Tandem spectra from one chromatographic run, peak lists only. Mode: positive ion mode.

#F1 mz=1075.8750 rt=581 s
# Mass  Abund
229.0017  100
213.0062  34
602.4870  30
247.0110  29
214.9869  25
230.0021  16
171.0144  15
770.6768  14
254.9625  13
267.0893  12
601.4888  12
147.1194  11
232.9949  9
240.9843  9
282.1068  9
698.3206  8
437.3964  8
325.0769  8
407.0395  8
440.9115  8
650.3063  8
160.8920  7

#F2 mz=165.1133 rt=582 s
# Mass  Abund
165.1135  100
124.0870  58
148.0868  36
122.0714  19
111.0920  13
123.0918  12
125.0950  12
123.0666  11
138.1029  10
107.0605  10
119.0857  6
109.0766  5
111.0794  5
147.0802  5
137.0964  4
136.0870  4
121.0763  4
137.0600  2
110.0717  2
112.0873  2
123.0802  2
108.0561  2
109.1016  2
123.1168  2
124.0508  2
122.0232  2

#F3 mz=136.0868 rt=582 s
# Mass  Abund
136.0867  100
109.0763  29
119.0604  7
107.0605  2
108.0815  1
109.0107  1
111.8465  1

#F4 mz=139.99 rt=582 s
# Mass  Abund
116.9720  100
122.0714  58
123.0917  12
123.0552  6
111.0919  5
139.9879  2

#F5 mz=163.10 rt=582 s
# Mass  Abund
163.0975  100
122.0714  34
105.0338  28
123.0792  17
136.0868  16
146.0710  8
121.0761  6
140.0815  4
109.0764  2
107.0707  2
145.0651  2
120.0556  2
110.0715  2
101.0964  2
135.0796  1
121.0653  1
108.0557  1
117.0697  1
107.0604  1

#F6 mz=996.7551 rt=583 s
# Mass  Abund
229.0011  100
601.4843  92
433.2972  64
325.0768  62
147.1198  56
281.1046  46
409.1699  45
339.0913  42
293.1418  39
209.0477  39
254.9622  36
254.9979  34
267.0899  33
283.0848  31
214.9859  31
213.0057  28
297.0990  25
240.9826  25
247.0112  23
493.2659  22
379.2504  21
268.9776  20
411.1876  16
577.3546  15
341.0706  15
232.9953  14
299.0793  14
256.9793  12

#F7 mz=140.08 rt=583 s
# Mass  Abund
116.9720  100
140.0817  94
122.0714  56
123.0919  19
111.0916  6
123.0555  5

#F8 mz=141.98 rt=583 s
# Mass  Abund
100.0509  100
118.9675  66
100.0873  14
125.1072  13
113.9638  13
100.9571  10
101.0714  5
131.9745  2
111.0920  2
113.1077  2
125.0709  2

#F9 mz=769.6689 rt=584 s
# Mass  Abund
229.0010  100
214.9854  38
213.0064  27
197.0111  17
247.0117  17
232.9965  14
769.6769  10
198.9911  9
248.9901  7
230.9808  6
267.0899  5
435.2761  2

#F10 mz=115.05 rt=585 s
# Mass  Abund
115.0948  100
115.0504  24
115.0874  13
115.1232  4

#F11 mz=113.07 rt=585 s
# Mass  Abund
113.1075  100
113.0903  82
113.0712  82
113.0837  14
113.0600  11

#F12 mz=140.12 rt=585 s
# Mass  Abund
116.9720  100
122.0713  66
140.1179  28
123.0916  20
123.0553  7
111.0919  4

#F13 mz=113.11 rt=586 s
# Mass  Abund
113.1074  100
113.0712  81
113.0903  76
113.0597  14
113.0838  14

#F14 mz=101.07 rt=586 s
# Mass  Abund
101.0713  100
101.0349  58
101.1077  25
101.0792  16

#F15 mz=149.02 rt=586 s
# Mass  Abund
149.0232  100
122.0714  40
105.0338  23
121.0285  15
140.0817  11
108.0559  8
107.0606  8
131.0491  4
108.0684  3
109.0636  2
132.0554  1
121.0646  1
121.1009  1
107.0858  1
111.0441  1

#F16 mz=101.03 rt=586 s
# Mass  Abund
101.0713  100
101.0349  59
101.1076  30
101.0792  19

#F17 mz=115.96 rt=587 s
# Mass  Abund
116.1434  100
116.1072  30
115.9641  11
116.0706  4
116.0992  4
116.0820  3

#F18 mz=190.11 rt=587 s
# Mass  Abund
190.1082  100
149.0820  51
149.0231  50
150.0899  39
167.0066  33
122.0716  26
163.0977  25
173.0816  25
148.0867  19
148.9958  16
111.0794  12
110.0715  9
108.0557  6
107.0607  6
125.9796  5
123.0666  5
132.0553  5
121.9665  5
136.0866  4
124.0870  3
177.0011  3
129.0157  3
167.0546  3
106.1457  2
177.2116  2

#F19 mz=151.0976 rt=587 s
# Mass  Abund
151.0976  100
111.0793  72
110.0715  46
124.0869  13
109.0762  10
134.0712  10
107.0858  5
105.0700  2
109.1014  2

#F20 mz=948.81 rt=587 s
# Mass  Abund
229.0011  100
769.6728  71
601.4852  65
214.9854  28
213.0062  26
325.0771  25
247.0116  21
281.1046  21
254.9626  21
254.9988  17
197.0113  16
240.9829  15
267.0896  14
232.9960  13
268.9783  12
297.1004  11
256.9779  11
283.0833  11
339.0923  10
435.2771  10
270.9935  8
493.2640  8
198.9908  7
230.9804  7
449.2929  7
577.3575  6
299.0804  6
248.9903  5

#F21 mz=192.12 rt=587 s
# Mass  Abund
192.1237  100
151.0976  43
110.0714  40
175.0977  33
111.0793  22
152.1051  19
150.1026  17
109.0764  16
134.0712  15
112.0871  14
124.0872  13
149.0815  11
136.0871  4
150.0770  4
165.1132  4
133.0762  3
119.0493  3
177.1004  3
108.0557  3
122.0713  2
110.0132  2

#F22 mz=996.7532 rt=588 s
# Mass  Abund
229.0012  100
601.4860  98
433.2984  74
325.0763  61
147.1197  55
209.0481  44
409.1694  42
293.1418  41
339.0925  40
281.1047  34
254.9619  34
254.9981  26
214.9863  26
213.0062  26
379.2504  25
267.0890  24
297.0991  23
283.0838  22
247.0118  21
197.0116  18
268.9775  17
256.9777  17
270.9932  16
240.9831  16
493.2637  16
411.1864  15
341.1093  15
299.0787  13

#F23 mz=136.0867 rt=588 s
# Mass  Abund
136.0867  100
109.0762  28
119.0605  6
109.0109  2
121.0887  1

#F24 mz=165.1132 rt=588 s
# Mass  Abund
165.1134  100
124.0869  60
148.0867  35
123.0916  15
122.0713  14
123.0667  11
111.0918  11
125.0948  10
107.0607  9
138.1026  7
109.0763  5
111.0794  5
137.0598  4
110.0717  4
121.0761  3
119.0857  3
136.0871  2
123.0798  2
147.0799  2
124.0510  2
109.1013  2
137.0960  2
112.0870  2
123.1171  1

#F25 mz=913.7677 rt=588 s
# Mass  Abund
254.9624  100
240.9829  62
254.9986  60
325.0767  51
256.9781  42
268.9778  36
270.9936  27
274.9883  26
339.0927  18
493.2652  17
327.0941  14
272.9725  14
341.1088  11
341.0712  11
257.0145  10
289.0048  9
258.9930  9
339.0566  6
273.0103  4
240.9459  4
242.9998  3
577.3620  3
579.3669  3
343.0850  3
409.1705  3
863.7825  3
355.0871  2
779.1569  2

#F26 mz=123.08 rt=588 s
# Mass  Abund
123.0795  100
123.0916  70
123.0664  13
123.1169  10

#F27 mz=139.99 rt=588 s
# Mass  Abund
116.9721  100
122.0713  49
123.0917  17
123.0553  4
111.0919  4
139.9877  3
100.0634  3
112.0870  2

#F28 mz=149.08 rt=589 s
# Mass  Abund
149.0820  100
122.0714  58
105.0338  30
121.0286  22
140.0816  17
107.0608  13
108.0559  13
108.0683  6
109.0640  4
131.0492  4
132.0555  2
121.1011  2
107.0861  1

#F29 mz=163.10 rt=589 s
# Mass  Abund
163.0975  100
122.0714  32
105.0338  23
136.0867  17
123.0791  16
146.0714  9
121.0762  9
145.0647  7
140.0817  2
110.0712  2
148.0743  1
107.0605  1
135.0672  1
120.0552  1
109.0756  1
125.9128  1

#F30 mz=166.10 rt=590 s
# Mass  Abund
124.0870  100
166.0972  51
142.9666  17
125.0710  6
115.9644  5
125.0820  3
148.0866  3
151.0747  3
111.0922  2

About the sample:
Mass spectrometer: qExactive
Study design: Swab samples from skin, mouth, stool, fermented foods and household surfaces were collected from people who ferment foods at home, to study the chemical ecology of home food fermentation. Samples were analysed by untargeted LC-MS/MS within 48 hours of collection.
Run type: blank
Method: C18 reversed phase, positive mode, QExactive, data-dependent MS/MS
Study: Fermentation Festival Samples GNPS
